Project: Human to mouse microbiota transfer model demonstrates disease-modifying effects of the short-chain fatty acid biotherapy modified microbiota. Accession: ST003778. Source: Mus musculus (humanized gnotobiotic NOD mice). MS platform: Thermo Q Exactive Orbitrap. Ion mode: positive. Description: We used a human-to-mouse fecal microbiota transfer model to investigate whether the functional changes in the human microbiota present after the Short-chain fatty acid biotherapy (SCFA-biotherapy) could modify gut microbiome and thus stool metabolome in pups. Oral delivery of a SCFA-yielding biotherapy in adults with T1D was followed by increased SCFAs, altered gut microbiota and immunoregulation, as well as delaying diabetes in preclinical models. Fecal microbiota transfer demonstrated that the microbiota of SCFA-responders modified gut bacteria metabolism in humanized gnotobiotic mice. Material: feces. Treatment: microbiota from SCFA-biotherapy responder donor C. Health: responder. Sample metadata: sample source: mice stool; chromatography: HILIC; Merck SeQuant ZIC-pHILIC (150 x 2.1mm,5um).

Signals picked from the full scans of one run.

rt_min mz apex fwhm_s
15.33 266.088 3.8e6 20
15.33 501.230 3.4e6 15
15.33 97.991 3.0e6 23
15.33 118.119 1.9e6 17
15.33 234.109 9.7e5 18
15.34 174.088 4.0e6 27
15.34 330.140 2.2e6 55
15.34 332.128 1.5e6 16
15.34 132.077 1.2e6 13
15.36 119.084 3.5e6 14
15.36 336.048 3.2e6 13
15.36 245.114 2.0e6 21
15.36 275.136 1.8e6 23
15.36 386.204 1.6e6 12
15.36 267.113 1.4e6 77
15.36 405.172 1.2e6 18
15.36 424.219 1.1e6 11
15.36 381.179 1.0e6 18
15.37 139.068 1.6e6 12
15.37 232.046 1.5e6 14
15.37 344.255 1.5e6 14
15.39 118.075 4.3e6 6
15.39 130.159 3.2e6 43
15.39 212.122 2.7e6 15
15.39 143.049 1.3e6 18
15.39 460.203 1.1e6 16
15.39 303.131 1.0e6 18
15.39 570.423 9.6e5 17
15.40 118.079 5.0e6 15
15.42 296.161 1.7e6 33
15.42 205.083 1.6e6 16
15.42 118.055 1.3e6 17
15.42 430.193 1.3e6 23
15.42 333.143 1.1e6 15
15.42 419.213 1.0e6 23
15.43 118.098 2.5e6 5
15.45 203.114 4.2e6 16
15.45 145.050 1.8e6 37
15.45 291.155 1.8e6 34
15.45 199.101 1.5e6 33
15.45 373.161 1.4e6 15
15.47 345.165 4.8e6 16
15.47 110.060 1.6e6 26
15.47 268.140 1.2e6 16
15.48 148.004 2.8e6 17
15.48 310.177 1.9e6 26
15.48 447.210 1.8e6 21
15.48 247.166 1.4e6 29
15.48 260.054 1.4e6 10
15.48 326.172 1.3e6 22
15.48 220.029 1.0e6 32
15.50 238.046 3.2e6 16
15.50 118.101 2.8e6 7
15.50 248.059 2.1e6 22
15.51 163.061 3.8e6 34
15.51 415.147 2.9e6 15
15.51 318.130 2.6e6 18
15.51 198.053 2.4e6 15
15.51 368.193 1.1e6 12
15.51 346.170 1.1e6 15
15.51 491.249 1.0e6 25
15.51 245.150 9.8e5 17
15.53 277.140 2.2e6 23
15.53 283.141 1.7e6 16
15.53 254.020 1.3e6 12
15.54 403.135 3.6e6 33
15.54 129.055 2.9e6 25
15.54 295.166 1.2e6 21
15.54 175.108 1.1e6 13
15.56 224.067 1.5e6 14
15.56 227.114 1.4e6 13
15.56 270.145 1.2e6 15
15.57 205.119 5.2e6 16
15.57 333.178 1.4e6 15
15.57 162.088 1.3e6 15
15.57 263.124 1.2e6 15
15.57 262.129 1.2e6 9
15.57 257.125 1.0e6 15
15.57 318.167 9.7e5 14
15.59 422.107 1.7e6 18
15.59 274.092 1.5e6 17
15.59 406.219 1.5e6 16
15.59 111.044 1.3e6 26
15.59 327.155 1.2e6 22
15.60 319.149 2.2e6 18
15.60 299.160 2.0e6 16
15.60 304.151 1.8e6 17
15.60 281.150 1.3e6 19
15.60 272.160 1.3e6 18
15.60 305.171 1.2e6 11
15.60 273.120 1.0e6 19
15.60 418.230 9.5e5 17
15.62 184.028 2.3e6 14
15.62 351.177 2.2e6 78
15.62 358.123 1.3e6 13
15.62 186.075 1.2e6 16
15.63 365.106 3.1e6 50
15.63 330.203 3.1e6 13
15.63 285.144 2.6e6 15
15.63 288.120 1.4e6 19
